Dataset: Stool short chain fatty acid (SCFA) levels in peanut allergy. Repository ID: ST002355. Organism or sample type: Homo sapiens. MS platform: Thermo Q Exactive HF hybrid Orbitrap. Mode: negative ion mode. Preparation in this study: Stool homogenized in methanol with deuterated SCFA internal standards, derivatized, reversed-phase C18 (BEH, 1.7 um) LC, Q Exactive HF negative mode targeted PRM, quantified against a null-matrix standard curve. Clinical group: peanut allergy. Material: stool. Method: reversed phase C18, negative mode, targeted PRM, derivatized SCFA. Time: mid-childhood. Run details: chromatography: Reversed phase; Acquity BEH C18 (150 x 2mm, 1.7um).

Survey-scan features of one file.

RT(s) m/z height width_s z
265 211.9079 5.9e3 4 -
265 164.0346 5.9e3 3 -
265 223.9021 1.7e4 28 -
265 162.9817 8.6e3 4 -
265 243.0109 6.6e3 2 -
265 237.8880 6.4e3 6 -
265 175.9412 6.2e3 4 -
265 268.8687 5.8e3 4 -
266 174.9967 2.4e4 4 -
266 216.9665 1.4e4 29 -
266 169.0500 8.2e3 7 -
266 180.8121 7.8e3 3 -
266 237.8976 6.0e3 4 -
266 344.8223 5.6e3 4 -
266 192.9707 7.5e3 2 -
266 192.8900 7.2e3 9 -
266 292.8705 6.7e3 3 -
266 387.8765 5.7e3 3 -
266 420.9075 5.7e3 3 -
266 314.8743 5.3e3 5 -
266 181.9169 1.4e4 23 -
266 240.9248 7.3e3 3 -
266 299.8280 7.2e3 2 -
266 358.8106 5.8e3 4 -
266 201.8948 5.6e3 2 -
267 166.0127 1.2e4 6 -
267 442.8946 8.0e3 2 -
267 434.8746 7.0e3 3 -
267 294.9153 6.9e3 2 -
267 182.9454 6.1e3 4 -
267 335.3574 4.8e3 3 -
267 303.9323 6.7e3 6 -
267 189.9565 6.1e3 3 -
267 353.8572 1.0e4 8 -
267 207.9758 6.8e3 3 -
267 182.9209 2.5e4 3 -
267 483.8548 6.7e3 4 -
267 160.9147 6.7e3 3 -
267 203.8441 6.7e3 8 -
267 190.9491 6.3e3 3 -
267 222.9194 4.9e3 3 -
268 301.9346 2.6e4 34 -
268 174.9145 2.4e4 9 -
268 343.8940 6.9e3 7 -
268 369.8442 5.7e3 7 -
268 422.9455 5.4e3 1 -
268 219.9311 1.9e4 41 -
268 282.8801 6.8e3 4 -
268 357.8525 4.7e3 2 -
268 320.9040 1.8e4 59 -
268 453.8560 5.5e3 2 -
268 150.9336 7.3e3 6 -
268 351.9172 7.2e3 4 -
268 271.9021 6.8e3 5 -
268 242.8769 6.0e3 6 -
268 292.8705 6.0e3 1 -
268 182.9881 5.3e3 2 -
269 182.9209 2.6e4 2 -
269 204.9664 1.8e4 60 -
269 295.1051 1.3e4 4 -
269 287.9190 7.1e3 7 -
269 184.0246 6.0e3 7 -
269 154.9458 5.5e3 1 -
269 214.9703 8.2e3 5 -
269 168.0020 7.5e3 5 -
269 226.8977 7.0e3 2 -
269 295.9057 6.6e3 8 -
269 227.9667 6.1e3 3 -
269 168.9196 5.7e3 3 -
269 198.0789 6.7e3 3 -
269 437.9100 6.5e3 2 -
269 166.0138 1.2e4 9 -
269 228.9941 7.8e3 10 -
269 310.8580 5.5e3 5 -
270 226.9003 8.4e3 7 -
270 230.7663 5.6e3 2 -
270 289.0241 1.1e4 4 -
270 272.9545 1.0e4 32 -
270 290.8737 8.0e3 5 -
270 236.1040 7.1e3 1 -
270 319.8893 6.6e3 2 -
270 177.9516 6.1e3 2 -
270 338.8594 6.1e3 5 -
270 242.8874 5.5e3 4 -
270 283.9545 5.4e3 3 -
270 300.9857 5.3e3 4 -
270 172.8673 1.0e4 57 -
270 345.8646 9.5e3 41 -
270 224.8828 6.1e3 3 -
270 395.9618 5.6e3 2 -
270 420.9071 5.1e3 1 -
270 169.0864 7.0e3 15 -
270 354.8584 5.8e3 2 -
270 362.9415 5.5e3 2 -
271 184.9182 1.4e4 21 -
271 483.8547 7.3e3 2 -
271 228.9635 7.1e3 2 -
271 215.9263 7.1e3 5 -
271 237.9076 6.9e3 2 -
271 174.9334 6.6e3 6 -
271 277.9369 6.0e3 5 -
271 175.9411 6.0e3 2 -
271 225.0076 5.9e3 2 -
271 329.9076 7.1e3 9 -
271 308.9123 5.7e3 5 -
271 394.8422 5.5e3 5 -
271 434.8747 6.1e3 3 -
272 162.8384 1.3e4 34 -
272 423.8435 8.2e3 20 -
272 363.8764 7.9e3 4 -
272 264.9288 7.0e3 11 -
272 213.8874 6.2e3 3 -
272 222.9194 5.5e3 3 -
272 231.8712 6.4e3 6 -
272 190.9041 6.2e3 7 -
272 169.8331 8.7e3 3 -
272 195.9067 6.9e3 4 -
272 366.9310 6.5e3 2 -
272 351.9172 6.4e3 3 -
272 237.8976 5.9e3 2 -
272 411.9087 5.7e3 3 -
272 317.8926 5.7e3 2 -
272 312.8587 5.5e3 2 -
272 155.8733 9.2e3 14 -
272 186.8875 6.3e3 5 -
272 162.9818 6.2e3 6 -
272 219.8453 6.0e3 4 -
272 292.8705 5.7e3 5 -
272 324.9086 5.5e3 2 -
272 422.9455 4.7e3 2 -
273 353.8574 8.1e3 6 -
273 211.9142 6.1e3 4 -
273 181.0162 1.2e4 8 -
273 344.9795 7.6e3 11 -
273 437.9100 6.9e3 2 -
273 199.0972 6.0e3 2 -
273 261.9143 5.5e3 5 -
273 207.9844 9.5e3 12 -
273 232.9981 9.4e3 49 -
273 168.9053 7.1e3 5 -
273 164.0346 6.2e3 4 -
274 182.9211 3.1e4 6 -
274 174.9969 2.6e4 8 -
274 235.9910 2.2e4 8 -
274 185.0426 7.9e3 19 -
274 243.0109 6.7e3 12 -
274 314.8743 4.9e3 2 -
274 178.9936 8.9e3 42 -
274 199.8993 2.0e4 6 -
274 171.9404 7.0e3 35 -
274 214.9702 6.3e3 7 -
274 483.8547 5.6e3 4 -
274 230.7664 5.0e3 3 -
275 293.0614 1.8e4 4 -
275 224.9133 1.1e4 33 -
275 189.0528 8.7e3 23 -
275 237.9076 7.5e3 3 -
275 383.8519 6.8e3 29 -
275 230.8999 6.7e3 8 -
275 247.8848 6.5e3 4 -
275 277.9369 6.4e3 9 -
275 385.9395 5.9e3 13 -
275 324.9085 5.3e3 2 -
275 185.1178 5.2e3 3 -
275 189.0164 5.0e3 2 -
275 166.9072 1.9e4 52 -
275 228.9941 7.7e3 5 -
275 150.9337 7.2e3 6 -
275 393.8502 6.5e3 4 -
275 391.8886 5.5e3 2 -
275 435.8945 5.4e3 3 -
276 389.8921 8.8e3 38 -
276 184.8951 7.7e3 13 -
276 215.9263 7.6e3 24 -
276 366.9311 5.9e3 3 -
276 422.9454 6.8e3 4 -
276 287.9190 6.6e3 10 -
276 400.9100 6.3e3 3 -
276 154.9457 6.0e3 3 -
276 306.8591 5.4e3 2 -
276 235.8617 2.0e4 16 -
276 199.8992 1.9e4 2 -
276 310.1161 1.1e4 4 -
276 333.8957 1.0e4 20 -
276 296.8906 6.9e3 5 -
276 218.9632 6.4e3 7 -
276 207.0509 6.3e3 10 -
276 283.9545 6.2e3 5 -
276 294.9151 6.1e3 1 -
276 344.9794 5.9e3 5 -
276 208.9734 5.8e3 4 -
277 182.9210 2.2e4 2 -
277 169.0500 8.7e3 25 -
277 186.9334 6.0e3 3 -
277 395.9619 5.6e3 4 -
277 470.2527 5.4e3 2 -
277 232.7639 6.9e3 15 -
277 386.8628 5.8e3 2 -
277 353.8563 8.3e3 6 -
277 284.9547 7.0e3 5 -
277 198.8850 6.4e3 2 -
277 254.9417 6.1e3 2 -
277 314.8744 5.3e3 2 -
278 373.1159 1.1e4 3 -
278 384.8755 6.2e3 8 -
278 186.8876 5.8e3 8 -
278 228.9635 5.4e3 4 -
278 189.8885 6.9e3 12 -
278 211.9142 5.8e3 2 -
278 191.1073 5.7e3 2 -
278 445.8455 4.9e3 3 -
278 339.1313 8.5e3 3 -
278 209.0664 6.6e3 3 -
278 154.9457 6.4e3 6 -
278 182.9210 2.1e4 1 -
278 249.9050 6.1e3 2 -
278 237.9561 5.2e3 4 -
278 318.9525 5.1e3 6 -
279 168.9055 5.4e3 2 -
279 213.8874 5.4e3 8 -
279 363.8891 9.0e3 46 -
279 365.9025 7.5e3 8 -
279 230.7662 6.9e3 3 -
279 329.8389 6.3e3 5 -
279 329.9076 5.5e3 3 -
279 249.9421 5.3e3 3 -
279 290.9714 5.1e3 3 -
279 185.0426 5.3e3 1 -
279 222.9194 5.0e3 2 -
279 201.8947 4.7e3 2 -
280 169.0863 5.8e3 4 -
280 207.9854 5.1e3 3 -
280 174.9142 2.5e4 13 -
280 199.8993 2.2e4 5 -
280 180.9294 1.2e4 16 -
280 341.9060 7.4e3 27 -
280 265.9279 6.9e3 2 -
280 200.9402 6.6e3 3 -
280 224.8828 6.2e3 2 -
280 324.9429 6.1e3 3 -
280 259.9195 5.7e3 9 -
280 387.8763 5.2e3 2 -
280 182.9210 2.4e4 2 -
280 242.8763 7.0e3 16 -
280 248.8909 5.1e3 4 -
280 160.9147 4.8e3 3 -
281 411.8554 1.2e4 36 -
281 271.9022 8.1e3 15 -
281 236.9122 7.7e3 30 -
281 186.9334 6.0e3 6 -
281 209.9290 5.3e3 1 -
281 183.9126 9.1e3 15 -
281 230.9000 7.0e3 2 -
281 216.9370 5.4e3 2 -
281 305.8610 5.3e3 2 -
281 390.8924 5.0e3 2 -
281 250.8842 4.9e3 5 -
281 177.9517 4.8e3 2 -
281 192.8900 6.6e3 6 -
281 188.9487 6.5e3 2 -
281 296.8906 6.3e3 2 -
281 249.9050 5.9e3 3 -
281 179.0344 5.0e3 2 -
281 163.0393 7.1e3 10 -
281 306.8592 6.2e3 4 -
281 190.9041 5.9e3 4 -
281 294.9151 5.2e3 2 -
282 182.9211 2.3e4 2 -
282 351.9172 6.8e3 7 -
282 284.9549 6.7e3 3 -
282 240.9247 6.3e3 12 -
282 261.9144 6.0e3 5 -
282 289.8905 5.9e3 11 -
282 401.8832 5.3e3 3 -
282 443.0105 1.3e4 3 -
282 166.0128 8.7e3 3 -
282 192.9706 7.5e3 69 -
282 300.9195 7.3e3 5 -
282 280.9385 6.4e3 2 -
282 425.1322 6.7e3 3 -
282 163.8967 5.5e3 4 -
282 441.0134 1.4e4 4 -
282 168.0020 7.5e3 12 -
282 317.8925 5.7e3 3 -
282 285.9271 5.4e3 5 -
283 395.9618 6.1e3 7 -
283 218.9632 5.9e3 5 -
283 363.9054 5.0e3 3 -
283 204.9366 6.9e3 18 -
283 282.8801 6.4e3 12 -
283 168.9232 6.3e3 8 -
283 154.9228 6.1e3 18 -
283 402.8992 1.1e4 63 -
283 198.8850 6.6e3 3 -
283 244.9603 5.8e3 4 -
283 483.8548 5.8e3 2 -
283 393.8501 5.5e3 3 -
283 226.9114 5.4e3 4 -
283 195.9249 5.1e3 2 -
283 211.0550 7.9e3 3 -
283 297.9196 7.2e3 4 -
283 228.9940 7.1e3 10 -
283 300.9323 6.1e3 6 -
284 319.8893 8.0e3 3 -
284 301.8782 6.4e3 3 -
284 174.9334 4.9e3 1 -
284 362.9415 7.8e3 9 -
284 356.9413 4.9e3 1 -
284 199.8992 1.8e4 2 -
284 155.8733 7.6e3 4 -
284 266.9098 4.9e3 3 -
284 185.0427 4.6e3 1 -
285 284.9548 5.5e3 2 -
285 224.8828 4.9e3 5 -
285 222.9061 8.6e3 18 -
285 366.9312 7.7e3 8 -
285 230.8999 7.6e3 28 -
285 216.9370 5.9e3 5 -
285 207.9758 5.8e3 4 -
285 236.1039 5.5e3 4 -
285 278.8535 5.4e3 5 -
285 310.8579 4.9e3 2 -
285 303.9378 4.8e3 3 -
285 174.9956 1.9e4 4 -
285 181.0148 8.9e3 4 -
285 423.8435 7.9e3 5 -
285 295.9056 7.0e3 57 -
285 265.9280 5.1e3 3 -
286 226.9006 8.1e3 14 -
286 179.0344 5.1e3 4 -
286 336.8911 4.8e3 2 -
286 166.0138 8.9e3 6 -
286 169.0863 6.4e3 4 -
286 191.1073 6.2e3 4 -
286 456.8796 5.9e3 5 -
286 288.9149 4.9e3 1 -
286 186.8875 5.2e3 1 -
287 229.9877 3.0e4 4 -
287 174.9148 2.2e4 3 -
287 232.7640 7.6e3 25 -
287 434.8743 5.7e3 3 -
287 174.9333 5.5e3 2 -
287 334.8809 5.4e3 2 -
287 387.8764 5.2e3 7 -
287 276.9800 4.7e3 3 -
287 199.8993 1.7e4 6 -
287 384.8755 8.2e3 62 -
287 230.7663 7.1e3 6 -
287 240.9029 6.8e3 2 -
287 226.9007 6.3e3 2 -
287 249.9050 6.0e3 4 -
287 329.8389 6.0e3 8 -
287 264.8726 5.7e3 2 -
287 213.8874 5.6e3 4 -
287 165.9300 6.2e3 2 -
287 292.8705 5.0e3 2 -
287 401.8830 4.9e3 2 -
287 323.9095 8.2e3 4 -
287 208.9532 6.0e3 8 -
287 475.8604 5.9e3 7 -
287 366.8702 5.6e3 2 -
287 357.8577 5.3e3 2 -
288 182.9210 2.6e4 6 -
288 339.9123 7.9e3 7 -
288 274.9606 6.9e3 2 -
288 154.9457 6.0e3 6 -
288 207.9757 5.8e3 2 -
288 189.8885 5.7e3 13 -
288 365.9026 5.3e3 6 -
288 214.9702 5.1e3 4 -
288 276.9224 8.4e3 23 -
288 332.9325 7.7e3 11 -
288 333.8779 6.8e3 3 -
288 324.9429 6.7e3 2 -
288 324.9085 6.5e3 3 -
288 385.8683 6.3e3 3 -
288 460.8575 6.1e3 6 -
288 300.9195 5.6e3 5 -
288 271.9245 6.1e3 2 -
288 228.9635 6.0e3 16 -
288 320.8913 5.5e3 4 -
288 319.8894 5.2e3 2 -
288 209.9290 5.5e3 2 -
289 207.0508 7.0e3 10 -
289 267.9091 6.3e3 2 -
289 252.8837 6.1e3 6 -
289 181.8970 5.6e3 3 -
289 488.8949 5.2e3 1 -
289 224.0675 1.4e4 5 -
289 385.9395 8.4e3 10 -
289 344.9795 5.4e3 10 -
289 270.9488 5.2e3 7 -
289 226.8977 4.6e3 1 -
289 250.8842 7.7e3 7 -
289 268.0578 7.0e3 2 -
289 317.8924 5.7e3 5 -
289 309.0845 1.0e4 4 -
289 277.9067 6.7e3 15 -
290 166.0137 7.6e3 3 -
290 265.9280 7.1e3 4 -
